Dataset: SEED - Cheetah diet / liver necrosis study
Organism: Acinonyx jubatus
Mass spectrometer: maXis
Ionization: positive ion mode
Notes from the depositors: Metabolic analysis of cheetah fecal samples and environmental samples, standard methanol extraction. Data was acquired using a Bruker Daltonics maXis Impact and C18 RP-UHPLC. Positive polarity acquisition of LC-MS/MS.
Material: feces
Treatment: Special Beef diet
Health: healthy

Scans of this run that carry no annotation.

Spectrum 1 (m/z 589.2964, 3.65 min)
| m/z | rel. int. |
|---|---|
| 72.0808 | 5 |
| 136.0760 | 6 |
| 137.0606 | 10 |
| 141.1042 | 5 |
| 179.0703 | 10 |
| 181.0496 | 100 |
| 199.1798 | 11 |
| 201.1234 | 7 |
| 205.0975 | 6 |
| 213.1618 | 6 |
| 215.1396 | 13 |
| 228.1349 | 6 |
| 263.1382 | 6 |
| 343.1649 | 6 |

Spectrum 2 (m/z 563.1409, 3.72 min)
| m/z | rel. int. |
|---|---|
| 116.0727 | 4 |
| 120.0798 | 5 |
| 137.0594 | 32 |
| 151.0391 | 100 |
| 152.0422 | 9 |
| 179.0703 | 26 |
| 485.1587 | 6 |
| 503.1583 | 13 |

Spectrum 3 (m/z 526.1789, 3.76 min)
| m/z | rel. int. |
|---|---|
| 70.0654 | 5 |
| 110.0719 | 6 |
| 120.0823 | 5 |
| 357.1759 | 7 |
| 369.1721 | 5 |
| 387.1880 | 6 |
| 405.1995 | 12 |
| 423.2076 | 5 |
| 485.1521 | 54 |
| 486.1549 | 12 |
| 487.1597 | 7 |
| 503.1633 | 100 |
| 504.1652 | 16 |
| 505.1623 | 11 |

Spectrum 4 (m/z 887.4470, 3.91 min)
| m/z | rel. int. |
|---|---|
| 120.0809 | 7 |
| 207.1148 | 11 |
| 217.1190 | 100 |
| 218.1222 | 6 |
| 277.1230 | 7 |
| 277.1556 | 7 |
| 283.1389 | 7 |
| 318.1448 | 11 |
| 352.1624 | 7 |
| 370.1764 | 12 |
| 447.1844 | 8 |
| 465.2027 | 8 |
| 551.2806 | 7 |
| 887.4528 | 9 |

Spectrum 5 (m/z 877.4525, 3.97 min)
| m/z | rel. int. |
|---|---|
| 70.0637 | 12 |
| 173.0918 | 10 |
| 279.1336 | 100 |
| 285.1369 | 13 |
| 302.1508 | 32 |
| 303.1532 | 18 |
| 344.1835 | 13 |
| 351.2066 | 35 |
| 352.2032 | 10 |
| 574.2880 | 10 |
| 629.3292 | 90 |
| 630.3303 | 24 |
| 799.3432 | 13 |
| 875.4233 | 11 |

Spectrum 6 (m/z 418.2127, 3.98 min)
| m/z | rel. int. |
|---|---|
| 120.0822 | 6 |
| 165.0900 | 13 |
| 235.1199 | 8 |
| 249.1384 | 7 |
| 280.1143 | 5 |
| 294.1379 | 100 |
| 295.1397 | 32 |
| 296.1456 | 6 |
| 402.2426 | 5 |
| 418.2162 | 6 |

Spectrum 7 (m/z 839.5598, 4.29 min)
| m/z | rel. int. |
|---|---|
| 215.1405 | 41 |
| 227.1766 | 16 |
| 286.1783 | 38 |
| 328.2242 | 32 |
| 381.2493 | 18 |
| 399.2621 | 63 |
| 400.2646 | 17 |
| 484.3521 | 18 |
| 494.3332 | 24 |
| 512.3448 | 100 |
| 513.3461 | 27 |
| 607.4184 | 18 |
| 625.4267 | 56 |
| 626.4302 | 26 |

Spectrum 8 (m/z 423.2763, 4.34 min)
| m/z | rel. int. |
|---|---|
| 153.0197 | 6 |
| 209.1308 | 5 |
| 215.0712 | 5 |
| 271.0600 | 100 |
| 272.0662 | 10 |
| 309.0082 | 34 |
| 310.0076 | 6 |
| 327.0163 | 22 |
| 345.0314 | 28 |
| 351.2321 | 9 |
| 357.2437 | 4 |
| 363.0389 | 37 |
| 364.0401 | 6 |
| 369.2445 | 6 |

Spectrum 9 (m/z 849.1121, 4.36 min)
| m/z | rel. int. |
|---|---|
| 271.0589 | 47 |
| 309.0057 | 23 |
| 327.0236 | 26 |
| 345.0281 | 21 |
| 363.0388 | 55 |
| 364.0409 | 9 |
| 399.1750 | 7 |
| 444.0301 | 7 |
| 464.2839 | 26 |
| 579.0604 | 100 |
| 580.0630 | 36 |
| 581.0671 | 7 |
| 597.0696 | 61 |
| 598.0703 | 21 |

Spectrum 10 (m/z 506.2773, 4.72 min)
| m/z | rel. int. |
|---|---|
| 213.1646 | 5 |
| 245.1551 | 6 |
| 337.2557 | 8 |
| 355.2634 | 100 |
| 356.2680 | 30 |
| 357.2649 | 4 |
| 373.2750 | 8 |
| 413.2665 | 25 |
| 431.2768 | 4 |

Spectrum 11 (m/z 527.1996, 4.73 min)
| m/z | rel. int. |
|---|---|
| 355.2610 | 10 |
| 393.2124 | 63 |
| 394.2146 | 26 |
| 411.2224 | 100 |
| 412.2269 | 29 |
| 429.2345 | 51 |
| 430.2328 | 15 |
| 447.2443 | 25 |
| 465.2482 | 8 |
| 491.1740 | 9 |
| 492.1894 | 5 |
| 509.1891 | 21 |
| 510.1897 | 6 |
| 527.1994 | 62 |

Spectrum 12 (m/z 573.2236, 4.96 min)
| m/z | rel. int. |
|---|---|
| 166.0857 | 17 |
| 167.0866 | 5 |
| 241.0786 | 6 |
| 283.0598 | 20 |
| 284.0671 | 7 |
| 413.2335 | 5 |
| 431.2589 | 5 |
| 436.7910 | 5 |
| 448.1408 | 88 |
| 449.1454 | 100 |
| 450.1548 | 50 |
| 451.1591 | 7 |
| 456.3419 | 5 |
| 573.2239 | 21 |

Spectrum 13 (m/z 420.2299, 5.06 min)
| m/z | rel. int. |
|---|---|
| 130.0653 | 18 |
| 166.0878 | 26 |
| 167.0910 | 5 |
| 180.1033 | 10 |
| 277.1348 | 5 |
| 280.1198 | 5 |
| 295.1456 | 100 |
| 296.1490 | 19 |

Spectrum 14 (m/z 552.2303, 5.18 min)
| m/z | rel. int. |
|---|---|
| 201.1641 | 8 |
| 357.2784 | 11 |
| 395.2266 | 85 |
| 396.2300 | 20 |
| 413.2368 | 95 |
| 414.2388 | 22 |
| 431.2478 | 51 |
| 493.1922 | 98 |
| 494.1958 | 27 |
| 511.2049 | 100 |
| 512.2092 | 26 |
| 513.2097 | 9 |
| 529.2137 | 48 |
| 530.2155 | 15 |

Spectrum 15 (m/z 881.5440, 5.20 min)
| m/z | rel. int. |
|---|---|
| 339.2700 | 6 |
| 355.2647 | 100 |
| 356.2674 | 27 |
| 357.2789 | 52 |
| 358.2827 | 12 |
| 373.2745 | 73 |
| 374.2779 | 20 |
| 375.2854 | 6 |

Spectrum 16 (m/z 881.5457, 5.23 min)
| m/z | rel. int. |
|---|---|
| 339.2675 | 4 |
| 355.2636 | 100 |
| 356.2654 | 28 |
| 357.2795 | 57 |
| 358.2822 | 18 |
| 373.2743 | 68 |
| 374.2789 | 23 |
| 375.2867 | 7 |

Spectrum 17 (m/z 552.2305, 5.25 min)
| m/z | rel. int. |
|---|---|
| 357.2806 | 12 |
| 395.2263 | 82 |
| 396.2311 | 15 |
| 413.2368 | 100 |
| 414.2400 | 25 |
| 431.2460 | 31 |
| 432.2522 | 12 |
| 493.1938 | 88 |
| 494.1993 | 23 |
| 511.2040 | 99 |
| 512.2089 | 23 |
| 529.2130 | 92 |
| 530.2161 | 22 |
| 547.2273 | 20 |

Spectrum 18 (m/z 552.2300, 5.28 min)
| m/z | rel. int. |
|---|---|
| 395.2262 | 61 |
| 396.2313 | 18 |
| 413.2372 | 87 |
| 414.2411 | 18 |
| 431.2482 | 42 |
| 432.2529 | 11 |
| 493.1961 | 68 |
| 494.1998 | 26 |
| 511.2034 | 100 |
| 512.2117 | 26 |
| 513.1967 | 11 |
| 529.2128 | 90 |
| 530.2158 | 27 |
| 547.2214 | 14 |

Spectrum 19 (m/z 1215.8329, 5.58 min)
| m/z | rel. int. |
|---|---|
| 805.5325 | 6 |
| 823.5395 | 100 |
| 824.5428 | 54 |
| 825.5453 | 16 |
| 841.5494 | 10 |
| 842.5507 | 5 |
| 1215.8351 | 6 |

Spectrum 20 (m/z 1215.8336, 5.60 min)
| m/z | rel. int. |
|---|---|
| 821.5216 | 10 |
| 822.5276 | 5 |
| 823.5400 | 100 |
| 824.5435 | 52 |
| 825.5456 | 14 |

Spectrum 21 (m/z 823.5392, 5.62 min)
| m/z | rel. int. |
|---|---|
| 413.2406 | 9 |
| 429.2440 | 14 |
| 430.2484 | 8 |
| 431.2464 | 21 |
| 432.2574 | 7 |
| 447.2446 | 6 |
| 449.2587 | 14 |
| 450.2600 | 8 |
| 465.2545 | 14 |
| 467.2641 | 8 |
| 805.5253 | 18 |
| 806.5365 | 6 |
| 821.5242 | 48 |
| 823.5396 | 100 |

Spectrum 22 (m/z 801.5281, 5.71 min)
| m/z | rel. int. |
|---|---|
| 411.2511 | 100 |
| 412.2544 | 28 |
| 413.2661 | 36 |
| 414.2697 | 9 |

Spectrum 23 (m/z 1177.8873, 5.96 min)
| m/z | rel. int. |
|---|---|
| 339.2694 | 8 |
| 357.2801 | 100 |
| 358.2833 | 33 |
| 359.2864 | 4 |
| 375.2902 | 24 |
| 376.2936 | 6 |
| 785.5930 | 20 |
| 786.5964 | 11 |

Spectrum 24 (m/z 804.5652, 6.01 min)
| m/z | rel. int. |
|---|---|
| 357.2796 | 50 |
| 358.2824 | 12 |
| 413.2668 | 66 |
| 414.2700 | 16 |
| 415.2823 | 100 |
| 416.2857 | 18 |
| 433.2927 | 12 |
| 608.4191 | 7 |
| 608.9211 | 5 |

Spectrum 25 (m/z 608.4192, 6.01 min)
| m/z | rel. int. |
|---|---|
| 247.1715 | 6 |
| 339.2704 | 5 |
| 357.2797 | 100 |
| 358.2830 | 25 |
| 410.2594 | 5 |
| 413.2387 | 5 |
| 429.2327 | 16 |
| 431.2475 | 27 |
| 432.2528 | 7 |
| 447.2437 | 22 |
| 448.2439 | 7 |
| 449.2588 | 27 |
| 450.2632 | 8 |
| 467.2689 | 9 |

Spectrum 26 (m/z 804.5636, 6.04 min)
| m/z | rel. int. |
|---|---|
| 355.2639 | 6 |
| 357.2795 | 28 |
| 358.2828 | 7 |
| 413.2665 | 100 |
| 414.2703 | 25 |
| 415.2822 | 62 |
| 416.2854 | 11 |
| 433.2929 | 9 |

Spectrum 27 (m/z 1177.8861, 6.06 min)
| m/z | rel. int. |
|---|---|
| 339.2691 | 5 |
| 357.2799 | 100 |
| 358.2831 | 35 |
| 359.2940 | 5 |
| 375.2919 | 18 |
| 376.3011 | 6 |
| 415.2892 | 6 |
| 785.5901 | 8 |

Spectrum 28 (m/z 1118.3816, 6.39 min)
| m/z | rel. int. |
|---|---|
| 457.3678 | 5 |
| 497.3599 | 19 |
| 498.3597 | 11 |
| 644.0109 | 100 |
| 645.0178 | 13 |

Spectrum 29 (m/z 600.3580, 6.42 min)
| m/z | rel. int. |
|---|---|
| 498.3691 | 5 |
| 559.3292 | 27 |
| 560.3307 | 11 |
| 577.3387 | 100 |
| 578.3467 | 38 |
| 579.3488 | 10 |
| 595.3491 | 37 |
| 596.3628 | 12 |
| 597.3585 | 5 |

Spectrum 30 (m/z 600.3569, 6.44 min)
| m/z | rel. int. |
|---|---|
| 559.3295 | 25 |
| 560.3343 | 10 |
| 577.3408 | 100 |
| 578.3438 | 25 |
| 579.3467 | 11 |
| 595.3546 | 40 |
| 596.3545 | 12 |

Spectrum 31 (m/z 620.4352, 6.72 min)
| m/z | rel. int. |
|---|---|
| 289.9435 | 8 |
| 331.9557 | 8 |
| 351.9594 | 6 |
| 393.9720 | 18 |
| 413.9765 | 11 |
| 415.9737 | 10 |
| 455.9877 | 19 |
| 457.9832 | 5 |
| 475.9936 | 23 |
| 477.9892 | 36 |
| 478.9866 | 6 |
| 540.0055 | 100 |
| 541.0084 | 12 |
| 558.0170 | 32 |

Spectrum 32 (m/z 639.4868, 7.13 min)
| m/z | rel. int. |
|---|---|
| 321.2095 | 23 |
| 322.2130 | 5 |
| 339.2217 | 82 |
| 340.2252 | 19 |
| 357.2316 | 100 |
| 358.2354 | 22 |
| 375.2428 | 53 |
| 376.2456 | 9 |
| 639.4880 | 33 |

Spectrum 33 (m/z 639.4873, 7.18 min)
| m/z | rel. int. |
|---|---|
| 321.2108 | 20 |
| 339.1523 | 4 |
| 339.2207 | 86 |
| 340.2242 | 13 |
| 357.2316 | 100 |
| 358.2336 | 20 |
| 375.2426 | 45 |
| 376.2430 | 8 |
| 377.2584 | 5 |
| 639.4871 | 24 |

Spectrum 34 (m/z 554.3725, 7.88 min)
| m/z | rel. int. |
|---|---|
| 390.2513 | 5 |
| 551.6324 | 14 |
| 554.3717 | 100 |

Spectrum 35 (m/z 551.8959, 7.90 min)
| m/z | rel. int. |
|---|---|
| 331.2114 | 96 |
| 389.2503 | 100 |
| 447.2890 | 79 |

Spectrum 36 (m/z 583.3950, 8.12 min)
| m/z | rel. int. |
|---|---|
| 233.1693 | 4 |
| 389.2511 | 4 |
| 447.2964 | 6 |
| 558.0277 | 5 |
| 583.3934 | 100 |

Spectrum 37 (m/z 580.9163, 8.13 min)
| m/z | rel. int. |
|---|---|
| 389.2523 | 96 |
| 447.2861 | 100 |
| 563.3906 | 73 |

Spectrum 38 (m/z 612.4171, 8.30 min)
| m/z | rel. int. |
|---|---|
| 283.2643 | 8 |
| 475.1533 | 5 |
| 531.2174 | 5 |
| 612.4147 | 100 |

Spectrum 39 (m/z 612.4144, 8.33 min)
| m/z | rel. int. |
|---|---|
| 81.0297 | 4 |
| 389.2581 | 5 |
| 612.4146 | 100 |

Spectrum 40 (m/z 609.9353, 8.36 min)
| m/z | rel. int. |
|---|---|
| 283.2632 | 81 |
| 284.2740 | 41 |
| 447.2954 | 100 |

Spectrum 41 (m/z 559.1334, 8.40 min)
| m/z | rel. int. |
|---|---|
| 223.0624 | 15 |
| 224.0648 | 10 |
| 225.0632 | 15 |
| 227.0416 | 7 |
| 283.0497 | 5 |
| 285.0136 | 7 |
| 287.0068 | 8 |
| 299.0669 | 8 |
| 301.0614 | 16 |
| 355.0693 | 11 |
| 356.0758 | 9 |
| 357.0654 | 23 |
| 358.0689 | 7 |
| 559.1324 | 100 |

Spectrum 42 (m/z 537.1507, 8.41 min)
| m/z | rel. int. |
|---|---|
| 207.0329 | 18 |
| 223.0638 | 62 |
| 225.0424 | 45 |
| 266.9968 | 33 |
| 281.0515 | 19 |
| 285.0121 | 57 |
| 299.0630 | 46 |
| 300.0670 | 17 |
| 307.1089 | 17 |
| 355.0722 | 100 |
| 356.0750 | 31 |
| 357.0687 | 25 |
| 363.1712 | 15 |
| 371.1004 | 20 |

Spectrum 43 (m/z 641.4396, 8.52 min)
| m/z | rel. int. |
|---|---|
| 172.0117 | 4 |
| 283.2614 | 7 |
| 311.2940 | 16 |
| 638.6207 | 8 |
| 641.4354 | 100 |

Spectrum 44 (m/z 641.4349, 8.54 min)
| m/z | rel. int. |
|---|---|
| 153.0063 | 9 |
| 155.0201 | 5 |
| 283.2646 | 17 |
| 311.2938 | 14 |
| 312.2963 | 6 |
| 391.3087 | 6 |
| 639.6024 | 6 |
| 641.4335 | 100 |

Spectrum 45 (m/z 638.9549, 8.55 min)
| m/z | rel. int. |
|---|---|
| 255.1532 | 33 |
| 283.2620 | 100 |
| 284.2655 | 33 |
| 389.2492 | 40 |
| 447.2934 | 29 |
| 506.3322 | 30 |

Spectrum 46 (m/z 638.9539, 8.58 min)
| m/z | rel. int. |
|---|---|
| 140.0696 | 25 |
| 162.9059 | 30 |
| 175.1312 | 39 |
| 283.2699 | 100 |
| 311.2993 | 52 |
| 447.3002 | 26 |
| 563.3643 | 31 |

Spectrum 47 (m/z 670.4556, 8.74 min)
| m/z | rel. int. |
|---|---|
| 175.1326 | 7 |
| 311.2995 | 11 |
| 312.2938 | 6 |
| 447.2945 | 5 |
| 506.3386 | 4 |
| 670.4578 | 100 |

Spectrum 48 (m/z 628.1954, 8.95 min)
| m/z | rel. int. |
|---|---|
| 223.0656 | 42 |
| 224.0634 | 12 |
| 225.0433 | 22 |
| 267.0019 | 14 |
| 281.0523 | 16 |
| 285.0120 | 27 |
| 299.0623 | 42 |
| 355.0720 | 100 |
| 356.0733 | 36 |
| 357.0691 | 21 |
| 359.0320 | 16 |
| 360.0301 | 10 |
| 371.1011 | 26 |
| 429.0868 | 14 |

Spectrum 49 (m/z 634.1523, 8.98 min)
| m/z | rel. int. |
|---|---|
| 223.0680 | 4 |
| 224.0676 | 6 |
| 225.0584 | 4 |
| 226.0661 | 3 |
| 285.0121 | 5 |
| 286.0056 | 4 |
| 287.0107 | 3 |
| 301.0623 | 6 |
| 355.0720 | 6 |
| 356.0697 | 10 |
| 357.0719 | 10 |
| 358.0674 | 12 |
| 359.0643 | 5 |
| 634.1514 | 100 |

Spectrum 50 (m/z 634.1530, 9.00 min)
| m/z | rel. int. |
|---|---|
| 223.0627 | 9 |
| 225.0622 | 8 |
| 226.0640 | 5 |
| 268.9956 | 4 |
| 283.2637 | 7 |
| 301.0603 | 8 |
| 302.0666 | 6 |
| 355.0715 | 7 |
| 356.0713 | 9 |
| 357.0705 | 22 |
| 358.0697 | 13 |
| 359.0631 | 5 |
| 374.1096 | 5 |
| 634.1500 | 100 |

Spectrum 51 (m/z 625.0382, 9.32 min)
| m/z | rel. int. |
|---|---|
| 477.9902 | 5 |
| 540.0071 | 11 |
| 558.0178 | 4 |
| 622.0294 | 100 |
| 623.0322 | 19 |

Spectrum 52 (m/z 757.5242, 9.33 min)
| m/z | rel. int. |
|---|---|
| 757.5237 | 100 |
| 758.0198 | 63 |

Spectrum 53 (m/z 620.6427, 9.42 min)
| m/z | rel. int. |
|---|---|
| 125.9917 | 6 |
| 289.9466 | 5 |
| 331.9545 | 11 |
| 351.9620 | 9 |
| 393.9728 | 18 |
| 413.9781 | 9 |
| 415.9715 | 13 |
| 455.9901 | 18 |
| 457.9845 | 5 |
| 475.9935 | 21 |
| 477.9908 | 36 |
| 540.0075 | 100 |
| 541.0097 | 11 |
| 558.0170 | 28 |

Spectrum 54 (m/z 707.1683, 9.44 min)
| m/z | rel. int. |
|---|---|
| 223.0649 | 7 |
| 225.0433 | 4 |
| 282.0557 | 4 |
| 285.0081 | 4 |
| 299.0600 | 4 |
| 300.0667 | 3 |
| 343.0162 | 4 |
| 355.0693 | 9 |
| 356.0732 | 7 |
| 357.0693 | 13 |
| 361.0276 | 6 |
| 373.0997 | 4 |
| 431.0857 | 3 |
| 707.1696 | 100 |

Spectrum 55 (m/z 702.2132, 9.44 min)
| m/z | rel. int. |
|---|---|
| 223.0639 | 56 |
| 225.0437 | 11 |
| 266.9988 | 11 |
| 281.0535 | 20 |
| 285.0113 | 20 |
| 299.0615 | 42 |
| 341.0197 | 27 |
| 355.0700 | 100 |
| 356.0720 | 39 |
| 357.0685 | 21 |
| 359.0298 | 41 |
| 371.0998 | 26 |
| 372.1040 | 15 |
| 429.0920 | 22 |

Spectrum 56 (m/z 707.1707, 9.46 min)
| m/z | rel. int. |
|---|---|
| 223.0632 | 7 |
| 225.0427 | 5 |
| 225.0611 | 4 |
| 285.0113 | 4 |
| 299.0636 | 6 |
| 300.0665 | 5 |
| 301.0572 | 5 |
| 355.0699 | 8 |
| 356.0733 | 10 |
| 357.0682 | 12 |
| 359.0258 | 5 |
| 360.0277 | 5 |
| 361.0304 | 4 |
| 707.1693 | 100 |

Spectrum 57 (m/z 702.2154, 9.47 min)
| m/z | rel. int. |
|---|---|
| 223.0643 | 42 |
| 225.0446 | 18 |
| 267.0012 | 13 |
| 281.0528 | 23 |
| 285.0110 | 27 |
| 299.0639 | 29 |
| 300.0603 | 12 |
| 341.0181 | 24 |
| 355.0721 | 100 |
| 356.0720 | 31 |
| 357.0684 | 21 |
| 359.0295 | 40 |
| 371.1015 | 29 |
| 429.0912 | 25 |

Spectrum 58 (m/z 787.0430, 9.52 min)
| m/z | rel. int. |
|---|---|
| 140.0662 | 8 |
| 190.9019 | 6 |
| 233.0745 | 6 |
| 284.8138 | 17 |
| 787.0378 | 100 |

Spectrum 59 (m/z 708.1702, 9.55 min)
| m/z | rel. int. |
|---|---|
| 285.0160 | 21 |
| 285.8120 | 12 |
| 323.1482 | 9 |
| 356.0676 | 13 |
| 357.0654 | 13 |
| 622.0385 | 12 |
| 708.1688 | 100 |

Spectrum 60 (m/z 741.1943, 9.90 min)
| m/z | rel. int. |
|---|---|
| 147.0658 | 16 |
| 149.0443 | 30 |
| 167.0557 | 16 |
| 221.0843 | 17 |
| 225.0431 | 15 |
| 239.0959 | 28 |
| 281.0522 | 52 |
| 299.0629 | 100 |
| 300.0638 | 22 |
| 341.0190 | 23 |
| 344.9797 | 16 |
| 355.0715 | 19 |
| 359.0295 | 41 |
| 415.0399 | 24 |
